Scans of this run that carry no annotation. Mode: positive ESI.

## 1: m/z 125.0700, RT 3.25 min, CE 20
strong (>30%): 125.107

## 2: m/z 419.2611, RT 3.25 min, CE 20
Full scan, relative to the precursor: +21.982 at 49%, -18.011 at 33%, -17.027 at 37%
strong (>30%): 387.203 257.174 155.010
medium (5-30%): 385.224 369.192 189.111 171.138 125.096 95.085 69.070

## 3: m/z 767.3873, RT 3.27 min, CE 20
strong (>30%): 333.145
medium (5-30%): 334.149 147.100 133.085 103.076 89.060
weak (<5%): 767.392 335.154 205.143 191.127 161.117 159.137 145.122 117.092 115.111 101.096 101.060 87.080 87.044 85.065

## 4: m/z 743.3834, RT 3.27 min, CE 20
strong (>30%): 333.144
medium (5-30%): 335.150 334.149 191.127 147.101 133.085 103.075 89.060
weak (<5%): 177.111 145.121 131.106 101.095 101.058 87.080 87.044

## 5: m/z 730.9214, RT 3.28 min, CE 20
strong (>30%): 333.145 191.127 177.111 147.100 133.085 103.075 89.059
medium (5-30%): 334.149 301.116 205.142 161.117 159.136 115.110 101.096 101.059 87.044

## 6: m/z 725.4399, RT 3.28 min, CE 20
strong (>30%): 333.145 89.060
medium (5-30%): 335.152 334.148 315.134 191.126 177.111 159.137 147.101 145.120 133.086 117.090 103.075 87.080
weak (<5%): 205.142 87.044

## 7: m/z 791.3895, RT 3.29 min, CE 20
strong (>30%): 333.144 89.060
medium (5-30%): 334.148 205.143 191.127 177.111 147.101 145.121 133.085 117.090 115.111 103.075 101.096 101.059 87.081

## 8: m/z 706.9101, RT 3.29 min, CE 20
strong (>30%): 333.144 315.133 147.100 133.085 103.076 89.059
medium (5-30%): 235.153 205.144 191.127 177.110 145.121 131.106 129.090 101.096 101.058 87.080 87.044

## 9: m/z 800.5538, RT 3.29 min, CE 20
strong (>30%): 393.241 333.145 313.272 177.110 147.101 133.085 103.076 89.060 87.080
medium (5-30%): 411.255 191.126 159.135 145.121 117.091 115.112 101.096 101.059

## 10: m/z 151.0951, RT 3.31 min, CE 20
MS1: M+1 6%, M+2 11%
strong (>30%): 89.059

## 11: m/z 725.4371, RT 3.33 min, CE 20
strong (>30%): 333.144
medium (5-30%): 334.149 315.133 191.126 147.100 133.085 103.076 101.096 89.060
weak (<5%): 205.142 177.111 161.117 115.110 87.080 87.044 85.064

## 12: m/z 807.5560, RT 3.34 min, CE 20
strong (>30%): 393.239 333.145 147.101 133.085 103.075 89.060 87.081
medium (5-30%): 807.559 205.141 191.126 177.110 115.112 101.060 73.064 73.028

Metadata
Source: Homo sapiens
Mass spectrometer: Bruker Impact II QqTOF
Study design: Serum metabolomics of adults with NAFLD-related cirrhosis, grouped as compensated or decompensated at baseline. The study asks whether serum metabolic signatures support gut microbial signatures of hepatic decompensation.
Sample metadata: clinical group: compensated NAFLD-related cirrhosis; material: serum; method: HILIC; SeQuant ZIC-pHILIC Column; Bruker Impact II QqTOF; chromatography: HILIC; SeQuant ZIC-pHILIC Column
Dataset: Cirrhosis-related metabolomics study
